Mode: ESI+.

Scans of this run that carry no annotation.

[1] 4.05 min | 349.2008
# ++ (5-20%)
283.169; 271.169; 180.102; 121.101; 107.086; 95.086
# +++ (20-50%)
331.189; 105.070; 85.065
# ++++ (>50%)
349.198

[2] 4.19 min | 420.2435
# ++ (5-20%)
275.200; 135.117; 133.100; 121.101; 109.101; 95.085; 91.054; 84.081; 81.070
# ++++ (>50%)
420.243

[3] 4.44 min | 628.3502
# ++ (5-20%)
355.265; 327.132; 303.171; 234.113; 202.084; 67.055
# +++ (20-50%)
313.152; 180.102
# ++++ (>50%)
238.074; 126.022

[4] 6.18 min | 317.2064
# ++ (5-20%)
310.933; 283.155; 282.311; 254.206; 147.876; 109.101; 94.992; 88.075; 76.040
# ++++ (>50%)
317.207

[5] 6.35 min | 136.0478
# ++ (5-20%)
61.016
# +++ (20-50%)
136.049; 91.054; 80.034
# ++++ (>50%)
71.029

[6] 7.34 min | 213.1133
# ++ (5-20%)
207.179; 149.941
# +++ (20-50%)
88.076
# ++++ (>50%)
213.114

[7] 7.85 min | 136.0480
# ++ (5-20%)
95.061; 93.069; 92.942; 72.028; 71.029
# +++ (20-50%)
109.076
# ++++ (>50%)
136.049

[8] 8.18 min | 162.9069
# ++++ (>50%)
152.039; 144.066; 122.071; 105.034; 80.884; 66.901; 50.081

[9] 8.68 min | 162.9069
# ++++ (>50%)
123.079

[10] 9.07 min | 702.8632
# + (<5%)
53.944
# ++ (5-20%)
639.322; 450.933; 362.926
# +++ (20-50%)
90.977
# ++++ (>50%)
226.952; 184.074; 158.964

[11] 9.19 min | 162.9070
# ++++ (>50%)
129.120; 79.089
